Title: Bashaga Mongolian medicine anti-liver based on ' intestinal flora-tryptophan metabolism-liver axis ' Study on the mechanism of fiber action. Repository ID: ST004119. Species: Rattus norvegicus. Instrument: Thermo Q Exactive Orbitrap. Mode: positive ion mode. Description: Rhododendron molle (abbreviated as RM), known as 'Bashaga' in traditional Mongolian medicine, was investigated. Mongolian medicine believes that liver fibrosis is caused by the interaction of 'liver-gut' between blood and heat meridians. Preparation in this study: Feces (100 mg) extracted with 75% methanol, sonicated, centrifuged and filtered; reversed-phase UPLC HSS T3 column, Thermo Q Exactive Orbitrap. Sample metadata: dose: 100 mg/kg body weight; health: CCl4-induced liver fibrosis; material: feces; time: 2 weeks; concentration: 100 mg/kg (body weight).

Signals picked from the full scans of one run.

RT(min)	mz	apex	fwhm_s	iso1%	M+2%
9.20	226.0119	2.1e5	85	-	-
9.23	443.3155	2.5e6	9	29	-
9.23	437.3412	1.4e6	11	34	-
9.23	697.4124	1.2e6	11	39	-
9.23	285.2421	7.1e5	19	-	-
9.23	503.3342	5.8e5	15	-	-
9.23	464.3456	4.8e5	13	-	-
9.23	189.1273	2.5e5	11	-	-
9.27	423.3256	2.5e6	9	36	-
9.27	467.2403	2.1e6	6	-	-
9.27	445.2583	1.6e6	6	-	-
9.27	653.3861	1.5e6	11	41	-
9.27	459.3465	9.4e5	11	-	-
9.27	247.1693	6.1e5	7	-	-
9.27	413.3047	4.5e5	15	-	-
9.27	771.4849	4.1e5	11	-	-
9.27	575.3916	3.5e5	15	-	-
9.27	453.2979	2.8e5	13	-	-
9.27	174.9567	2.7e5	50	-	-
9.27	547.3592	2.7e5	15	-	-
9.27	419.3516	2.4e5	17	-	-
9.27	377.2664	2.4e5	17	-	-
9.27	560.7150	2.1e5	17	-	-
9.31	609.3602	1.8e6	9	43	-
9.31	455.3132	1.4e6	13	30	-
9.31	325.2371	1.3e6	11	-	-
9.31	261.2213	7.7e5	11	-	-
9.31	149.0961	7.7e5	37	-	-
9.31	335.2579	7.6e5	6	-	-
9.31	397.3098	6.5e5	13	-	-
9.31	498.3999	6.3e5	9	-	-
9.31	587.3791	6.0e5	9	-	-
9.31	644.4577	4.3e5	11	-	-
9.31	447.3468	3.6e5	17	-	-
9.31	545.7059	3.6e5	9	73	-
9.31	306.2791	3.0e5	13	-	-
9.31	403.2459	2.9e5	80	-	-
9.31	311.2765	2.6e5	6	-	-
9.31	407.2768	2.2e5	15	-	-
9.34	466.3053	2.5e6	11	-	-
9.34	396.2194	2.3e6	15	-	-
9.34	467.3125	2.3e6	15	26	-
9.34	199.1693	2.2e6	11	-	-
9.34	195.1744	2.1e6	9	-	-
9.34	149.1325	2.1e6	20	11	-
9.34	427.3206	2.0e6	11	30	-
9.34	678.4785	2.0e6	9	41	12
9.34	213.1848	2.0e6	11	-	-
9.34	345.2373	2.0e6	6	-	-
9.34	293.2109	2.0e6	11	-	-
9.34	163.1481	1.8e6	13	-	-
9.34	185.1537	1.8e6	11	-	-
9.34	227.2004	1.8e6	13	-	-
9.34	209.1899	1.8e6	11	-	-
9.34	191.1794	1.8e6	17	-	-
9.34	565.3343	1.8e6	11	-	-
9.34	171.1380	1.6e6	13	-	-
9.34	135.1169	1.6e6	20	-	-
9.34	167.1431	1.6e6	15	-	-
9.34	181.1587	1.6e6	13	-	-
9.34	541.3343	1.5e6	9	31	-
9.34	396.2042	1.5e6	6	-	-
9.34	307.2265	1.5e6	9	-	-
9.34	153.1274	1.4e6	13	-	-
9.34	516.3534	1.4e6	9	23	-
9.34	347.2191	1.2e6	9	-	-
9.34	139.1118	1.2e6	9	-	-
9.34	372.2895	1.2e6	9	-	-
9.34	157.1224	1.1e6	13	-	-
9.34	143.1067	1.1e6	15	-	-
9.34	241.2161	9.9e5	9	-	-
9.34	313.2734	9.9e5	11	-	-
9.34	600.4314	9.7e5	6	-	-
9.34	450.3574	9.2e5	13	-	-
9.34	357.2996	9.0e5	9	-	-
9.34	291.2317	8.6e5	15	-	-
9.34	223.2055	8.5e5	11	-	-
9.34	129.0911	8.1e5	13	-	-
9.34	481.2922	8.0e5	11	-	-
9.34	429.3360	7.0e5	11	-	-
9.34	125.0963	6.9e5	11	-	-
9.34	515.3716	6.6e5	17	-	-
9.34	521.3087	6.3e5	9	-	-
9.34	415.3033	6.0e5	13	-	-
9.34	472.3268	6.0e5	11	-	-
9.34	536.3795	5.6e5	9	-	-
9.34	787.5277	5.6e5	13	83	-
9.34	433.2562	4.9e5	6	-	-
9.34	765.5145	4.4e5	22	119	-
9.34	115.0756	3.8e5	17	-	-
9.34	428.2994	3.8e5	22	-	-
9.34	349.2734	3.6e5	11	-	-
9.34	425.3048	3.2e5	28	-	-
9.34	659.4497	3.1e5	22	-	-
9.34	374.2248	3.0e5	73	-	-
9.34	513.3188	2.1e5	26	-	-
9.38	634.4517	1.0e6	11	36	-
9.38	349.2945	6.6e5	11	-	-
9.38	329.2684	5.0e5	19	-	-
9.38	327.2510	3.8e5	13	-	-
9.38	151.1482	3.7e5	9	-	-
9.38	200.2240	2.5e5	39	-	-
9.41	436.3392	8.9e5	9	-	-
9.41	363.3043	4.9e5	9	-	-
9.45	476.3458	1.8e6	9	18	-
9.45	203.1430	1.4e6	11	-	-
9.45	457.2923	1.2e6	11	-	-
9.45	405.2992	1.1e6	13	32	-
9.45	457.3294	1.0e6	11	44	-
9.45	556.4048	9.8e5	9	-	-
9.45	590.4261	9.4e5	9	-	-
9.45	207.1744	7.8e5	15	-	-
9.45	743.5014	7.0e5	28	72	-
9.45	405.3514	6.8e5	17	-	-
9.45	397.3465	5.9e5	32	27	-
9.45	417.2995	5.4e5	13	-	-
9.45	510.4511	3.7e5	11	-	-
9.45	131.0856	3.6e5	24	-	-
9.45	108.5179	3.5e5	80	-	-
9.45	481.3290	3.2e5	11	-	-
9.45	107.0859	3.2e5	26	-	-
9.45	435.3468	3.1e5	17	-	-
9.45	723.9652	2.8e5	17	-	-
9.45	365.3197	1.9e5	13	-	-
9.49	347.2941	2.1e6	11	27	-
9.49	189.1638	1.9e6	11	-	-
9.49	331.2629	1.9e6	9	-	-
9.49	313.2523	1.9e6	9	30	-
9.49	203.1794	1.8e6	11	-	-
9.49	219.1742	1.8e6	9	13	-
9.49	512.3793	1.7e6	11	21	-
9.49	259.2055	1.7e6	9	-	-
9.49	217.1951	1.5e6	9	-	-
9.49	385.3099	1.4e6	9	-	-
9.49	327.2678	1.4e6	9	-	-
9.49	175.1482	1.3e6	11	-	-
9.49	531.3658	1.1e6	13	29	-
9.49	231.1743	1.0e6	9	-	-
9.49	201.1637	1.0e6	9	-	-
9.49	215.1793	1.0e6	11	-	-
9.49	205.1587	9.8e5	9	-	-
9.49	585.4718	9.4e5	9	-	-
9.49	133.1013	8.2e5	11	-	-
9.49	721.4877	7.6e5	22	112	-
9.49	121.1014	7.4e5	26	-	-
9.49	501.3556	7.0e5	9	-	-
9.49	233.1899	6.9e5	13	-	-
9.49	339.2680	6.8e5	19	-	-
9.49	513.3544	6.6e5	11	-	-
9.49	147.1168	6.5e5	11	-	-
9.49	173.1325	6.4e5	13	-	-
9.49	546.4008	6.2e5	11	-	-
9.49	345.2788	6.1e5	13	-	-
9.49	193.1587	6.0e5	19	-	-
9.49	515.3347	6.0e5	11	-	-
9.49	465.3326	5.8e5	11	-	-
9.49	465.2973	5.6e5	11	-	-
9.49	375.2893	5.6e5	15	-	-
9.49	159.1168	5.3e5	13	-	-
9.49	364.2666	4.9e5	13	-	-
9.49	473.3621	4.9e5	15	-	-
9.49	145.1012	4.2e5	13	-	-
9.49	647.4488	3.8e5	26	-	-
9.49	371.2403	3.6e5	26	-	-
9.49	217.1588	3.6e5	9	-	-
9.49	227.1794	3.2e5	11	-	-
9.49	247.2055	3.0e5	9	-	-
9.49	645.4311	3.0e5	9	-	-
9.49	241.1950	2.9e5	13	-	-
9.49	228.2322	2.8e5	59	-	-
9.49	485.3238	2.7e5	22	-	-
9.49	745.9781	2.3e5	13	82	-
9.49	445.2768	2.2e5	19	-	-
9.49	505.3504	2.1e5	30	-	-
9.52	607.4537	2.6e6	9	37	-
9.52	469.3291	1.7e6	9	-	-
9.52	415.3199	1.2e6	13	-	-
9.52	437.3024	1.0e6	6	-	-
9.52	529.3821	9.4e5	6	-	-
9.52	699.4758	9.2e5	17	87	-
9.52	200.2277	7.9e5	74	-	-
9.52	701.9533	5.8e5	13	52	-
9.52	470.2751	3.0e5	43	-	-
9.52	500.3791	2.9e5	41	-	-
9.52	140.9856	2.5e5	13	-	-
9.52	503.3738	2.5e5	22	-	-
9.52	373.2734	2.1e5	15	-	-
9.52	509.3838	2.1e5	32	-	-
9.52	215.9833	2.0e5	22	-	-
9.52	833.4782	1.9e5	15	-	-
9.56	412.2576	9.5e5	11	-	-
9.56	354.3186	6.6e5	13	-	-
9.56	295.2629	5.6e5	22	-	-
9.56	389.2682	5.5e5	13	-	-
9.56	679.9398	4.0e5	13	101	-
9.56	487.3413	3.8e5	30	-	-
9.56	375.2504	3.7e5	9	-	-
9.56	130.1540	2.6e5	43	-	-
9.56	419.2767	2.6e5	9	-	-
9.59	468.3529	2.0e6	9	21	-
